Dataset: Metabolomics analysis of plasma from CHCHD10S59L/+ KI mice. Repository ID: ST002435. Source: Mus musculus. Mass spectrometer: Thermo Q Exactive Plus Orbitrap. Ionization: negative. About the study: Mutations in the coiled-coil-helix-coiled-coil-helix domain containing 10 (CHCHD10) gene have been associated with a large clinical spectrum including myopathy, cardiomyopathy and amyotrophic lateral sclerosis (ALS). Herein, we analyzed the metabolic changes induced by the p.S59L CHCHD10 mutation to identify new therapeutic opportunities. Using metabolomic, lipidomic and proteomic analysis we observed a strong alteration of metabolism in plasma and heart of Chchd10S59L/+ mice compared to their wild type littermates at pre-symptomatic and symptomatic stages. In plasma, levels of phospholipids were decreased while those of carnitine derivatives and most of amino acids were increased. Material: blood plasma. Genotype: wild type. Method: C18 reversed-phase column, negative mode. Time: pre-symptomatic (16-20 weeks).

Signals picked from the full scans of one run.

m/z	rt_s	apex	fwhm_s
864.744	46	3.5e5	3
588.804	46	3.4e5	4
828.705	46	3.3e5	4
829.704	46	3.1e5	2
780.782	46	2.9e5	3
710.749	46	2.7e5	3
436.855	46	2.1e5	2
368.866	46	2.0e5	2
772.251	46	2.0e5	1
848.770	46	1.6e5	3
797.258	46	1.3e5	3
790.769	46	9.1e5	5
778.737	46	7.5e5	2
706.807	46	7.5e5	5
846.724	46	6.6e5	3
854.712	46	6.6e5	2
548.767	46	5.7e5	3
838.736	46	5.6e5	5
839.736	46	4.9e5	3
863.697	46	4.7e5	2
728.769	46	4.6e5	3
754.775	46	4.5e5	3
787.723	46	4.1e5	2
746.789	46	3.6e5	5
604.778	46	3.5e5	2
862.698	46	3.5e5	3
756.728	46	3.2e5	3
702.762	46	3.0e5	2
808.742	46	2.9e5	2
824.716	46	2.8e5	2
781.783	46	2.7e5	3
656.792	46	2.5e5	3
84.989	46	2.5e5	7
632.729	46	2.3e5	2
703.761	46	2.3e5	2
724.780	46	2.1e5	4
452.828	46	2.0e5	3
855.213	46	1.9e5	3
729.271	46	1.9e5	3
772.701	46	1.9e5	3
352.892	46	1.6e5	3
840.239	46	1.3e5	2
802.698	46	1.3e5	2
847.724	46	6.9e5	3
700.717	46	6.8e5	3
744.744	46	5.7e5	2
852.666	46	5.5e5	3
771.749	46	5.3e5	3
466.804	46	4.7e5	2
786.724	46	4.6e5	2
745.743	46	4.4e5	2
702.715	46	4.0e5	3
672.766	46	3.7e5	3
755.775	46	3.7e5	1
740.754	46	3.4e5	3
854.664	46	3.2e5	3
774.795	46	3.2e5	6
694.775	46	3.0e5	2
688.740	46	2.9e5	3
550.765	46	2.8e5	2
806.245	46	2.7e5	3
572.831	46	2.6e5	4
695.775	46	2.4e5	3
504.843	46	2.4e5	4
763.264	46	2.4e5	1
764.264	46	2.4e5	3
840.689	46	2.3e5	3
794.710	46	2.3e5	3
795.710	46	2.1e5	3
821.220	46	1.9e5	3
786.676	46	1.9e5	3
721.283	46	1.6e5	2
779.737	46	6.8e5	3
222.049	46	3.8e5	3
520.816	46	3.0e5	5
687.788	46	1.6e5	3
730.768	46	1.3e5	1
784.678	47	2.9e5	3
187.996	47	3.8e5	2
145.097	47	3.8e5	2
323.972	47	2.8e5	2
815.771	47	2.1e5	4
173.104	47	2.0e5	2
307.977	47	1.9e5	2
491.895	47	1.8e5	1
132.922	47	1.7e5	1
434.944	47	1.4e5	2
559.862	47	1.3e5	1
464.934	47	8.4e5	2
511.867	47	5.7e5	3
616.883	47	5.5e5	2
684.871	47	4.9e5	2
479.919	47	4.0e5	2
731.804	47	3.5e5	2
239.065	47	3.4e5	2
663.817	47	3.3e5	2
171.077	47	3.3e5	2
547.907	47	3.1e5	2
715.831	47	3.0e5	2
768.833	47	2.8e5	2
